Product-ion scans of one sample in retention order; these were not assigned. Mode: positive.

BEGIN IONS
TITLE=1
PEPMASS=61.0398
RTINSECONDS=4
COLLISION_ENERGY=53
61.0401 100
END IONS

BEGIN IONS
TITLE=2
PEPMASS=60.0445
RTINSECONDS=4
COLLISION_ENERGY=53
60.0448 100
54.8911 1
52.2930 1
END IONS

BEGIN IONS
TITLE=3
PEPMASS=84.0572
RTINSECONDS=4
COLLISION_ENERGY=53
82.0108 26
78.8705 35
56.0499 100
END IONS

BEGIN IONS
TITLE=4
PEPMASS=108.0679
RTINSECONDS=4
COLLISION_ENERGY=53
106.5284 85
98.3876 90
91.4110 100
84.4891 93
73.4779 77
70.6858 78
56.0753 75
END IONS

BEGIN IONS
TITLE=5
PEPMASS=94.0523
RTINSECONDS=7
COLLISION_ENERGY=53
85.8995 69
83.6101 92
74.6020 67
65.9536 73
54.0343 100
END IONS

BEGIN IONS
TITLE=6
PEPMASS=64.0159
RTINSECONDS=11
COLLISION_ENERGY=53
64.0186 100
56.2911 54
END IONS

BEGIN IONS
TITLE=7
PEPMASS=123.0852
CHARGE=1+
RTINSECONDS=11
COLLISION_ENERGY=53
123.0859 100
95.0682 10
95.0608 18
END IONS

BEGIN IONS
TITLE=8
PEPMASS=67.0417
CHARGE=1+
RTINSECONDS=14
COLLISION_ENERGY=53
63.1529 98
59.5851 100
55.7629 98
52.7298 97
END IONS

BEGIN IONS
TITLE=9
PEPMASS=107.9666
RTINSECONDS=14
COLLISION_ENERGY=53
96.3534 86
72.8755 96
68.7685 71
63.1822 75
62.7302 100
61.0039 89
54.1387 65
END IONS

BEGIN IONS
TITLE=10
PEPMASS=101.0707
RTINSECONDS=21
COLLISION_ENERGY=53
95.3215 10
86.4763 9
73.4071 10
71.6787 10
60.0449 100
59.4510 10
58.0292 12
53.6436 9
53.5027 8
50.2352 10
END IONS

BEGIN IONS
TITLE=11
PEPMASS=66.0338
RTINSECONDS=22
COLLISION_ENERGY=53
66.0341 100
58.0633 10
END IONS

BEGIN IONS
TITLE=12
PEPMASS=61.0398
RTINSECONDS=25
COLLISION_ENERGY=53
61.0400 100
57.2646 2
55.1879 2
END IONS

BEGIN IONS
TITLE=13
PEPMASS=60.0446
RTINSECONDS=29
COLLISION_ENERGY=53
60.0448 100
57.5608 1
57.2063 1
55.9843 1
52.7774 1
END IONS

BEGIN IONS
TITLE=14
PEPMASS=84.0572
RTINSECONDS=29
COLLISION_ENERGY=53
64.6135 27
56.0499 100
END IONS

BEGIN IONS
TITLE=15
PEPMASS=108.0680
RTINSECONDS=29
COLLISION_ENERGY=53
100.3703 100
78.4501 98
60.3302 87
END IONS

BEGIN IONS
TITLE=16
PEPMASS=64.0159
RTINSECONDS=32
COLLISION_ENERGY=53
59.1655 100
END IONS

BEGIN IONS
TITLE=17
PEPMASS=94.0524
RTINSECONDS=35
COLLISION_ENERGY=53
74.8572 100
56.8391 84
55.2772 84
51.4210 80
END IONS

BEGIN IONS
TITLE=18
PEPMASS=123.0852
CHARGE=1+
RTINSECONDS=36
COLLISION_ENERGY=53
123.0861 100
116.8357 9
95.0688 12
95.0606 22
80.0497 16
68.0578 10
END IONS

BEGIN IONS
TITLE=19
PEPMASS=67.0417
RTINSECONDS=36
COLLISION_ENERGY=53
65.1824 100
END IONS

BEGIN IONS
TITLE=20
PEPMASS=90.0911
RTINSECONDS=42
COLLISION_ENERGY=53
90.0923 21
72.0809 100
END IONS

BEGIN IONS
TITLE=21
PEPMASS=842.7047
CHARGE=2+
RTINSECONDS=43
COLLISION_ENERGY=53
1459.4581 100
987.7844 84
797.1863 91
238.5853 71
199.0238 55
174.7466 57
150.2155 55
134.4811 56
132.8861 56
END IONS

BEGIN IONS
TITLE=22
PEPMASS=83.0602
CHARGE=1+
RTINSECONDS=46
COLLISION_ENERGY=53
83.0607 52
74.0968 100
END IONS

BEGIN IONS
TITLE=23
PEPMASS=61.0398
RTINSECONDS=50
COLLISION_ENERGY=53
61.0401 100
END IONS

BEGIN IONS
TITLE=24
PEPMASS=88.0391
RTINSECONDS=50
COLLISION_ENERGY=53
88.0396 18
71.0130 100
END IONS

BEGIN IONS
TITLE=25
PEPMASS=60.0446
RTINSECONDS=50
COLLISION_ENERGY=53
60.0448 100
50.0980 1
END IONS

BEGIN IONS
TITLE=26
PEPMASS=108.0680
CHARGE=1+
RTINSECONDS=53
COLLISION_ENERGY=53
91.9503 100
82.0528 42
66.9459 45
59.9577 41
END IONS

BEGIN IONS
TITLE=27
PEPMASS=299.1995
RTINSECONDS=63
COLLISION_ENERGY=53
299.2023 100
193.0989 50
187.8471 34
175.0510 41
149.0718 54
145.1016 53
105.0703 50
104.0502 48
91.9486 50
91.0544 60
55.0547 32
END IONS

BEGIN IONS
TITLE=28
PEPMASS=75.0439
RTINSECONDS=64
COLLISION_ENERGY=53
75.0443 100
70.9362 8
67.1406 9
57.3069 7
END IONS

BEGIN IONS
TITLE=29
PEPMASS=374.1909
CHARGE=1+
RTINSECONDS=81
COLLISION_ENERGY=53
341.1545 63
255.1322 64
193.0974 64
175.0511 71
147.0561 91
106.0655 58
104.0498 100
100.1276 56
91.9502 98
79.0545 59
71.0360 49
51.0674 43
END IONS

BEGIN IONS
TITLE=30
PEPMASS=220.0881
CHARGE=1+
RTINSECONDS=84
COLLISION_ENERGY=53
95.0494 79
91.9525 100
91.9477 51
91.0547 65
76.0379 41
72.0440 43
70.0008 43
END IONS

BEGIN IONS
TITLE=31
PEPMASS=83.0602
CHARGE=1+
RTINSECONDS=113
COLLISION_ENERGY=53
83.0606 100
74.0967 59
END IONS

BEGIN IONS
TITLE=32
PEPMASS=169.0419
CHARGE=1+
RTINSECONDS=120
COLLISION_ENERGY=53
128.0161 100
127.0128 32
102.0002 13
100.9972 14
91.9493 3
91.0502 12
90.0470 4
90.0421 30
89.0390 12
74.9811 3
66.0423 2
65.0390 2
64.0265 4
63.0232 4
END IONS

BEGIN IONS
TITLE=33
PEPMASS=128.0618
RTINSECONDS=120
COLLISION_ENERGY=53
128.0624 100
111.0556 4
102.0470 20
92.0949 3
90.0422 8
78.0465 10
65.9307 3
END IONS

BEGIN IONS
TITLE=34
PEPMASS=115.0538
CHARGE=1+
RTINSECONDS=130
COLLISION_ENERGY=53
115.0546 100
91.9492 7
89.0386 14
70.0654 12
65.0390 10
END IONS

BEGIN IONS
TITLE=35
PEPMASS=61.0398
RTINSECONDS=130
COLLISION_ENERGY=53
61.0401 100
53.0744 2
51.3636 2
51.0562 2
50.9838 2
50.2879 2
END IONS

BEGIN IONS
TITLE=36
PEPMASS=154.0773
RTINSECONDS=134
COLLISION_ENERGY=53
154.0783 100
152.0626 73
128.0622 12
75.0233 11
END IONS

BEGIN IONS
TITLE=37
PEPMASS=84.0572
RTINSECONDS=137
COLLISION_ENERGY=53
56.0499 100
END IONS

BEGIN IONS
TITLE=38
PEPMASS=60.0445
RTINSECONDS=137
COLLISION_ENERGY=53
60.0448 100
58.2842 2
55.3138 1
END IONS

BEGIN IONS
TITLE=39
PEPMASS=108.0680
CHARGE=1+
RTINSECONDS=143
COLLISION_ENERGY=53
101.2655 84
77.0474 81
76.5953 90
72.4956 81
55.7858 100
END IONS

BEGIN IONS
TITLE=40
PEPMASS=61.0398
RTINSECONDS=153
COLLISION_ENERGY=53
61.0401 100
59.5358 2
57.2531 2
57.2042 2
51.9923 2
END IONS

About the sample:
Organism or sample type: Rattus norvegicus
Instrument: Thermo Q Exactive Orbitrap
Preparation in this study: Serum (100 µL) extracted with cold methanol/acetone/acetonitrile (1:1:1), dried, reconstituted in methanol/acetonitrile; ZIC-HILIC LC-HRMS on Q Exactive Orbitrap, data-dependent MS2, Compound Discoverer.
Study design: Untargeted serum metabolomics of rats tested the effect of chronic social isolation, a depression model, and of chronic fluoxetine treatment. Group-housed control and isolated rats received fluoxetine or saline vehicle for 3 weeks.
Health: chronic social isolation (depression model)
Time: 3 weeks treatment
Treatment: vehicle (saline)
Material: serum
Study: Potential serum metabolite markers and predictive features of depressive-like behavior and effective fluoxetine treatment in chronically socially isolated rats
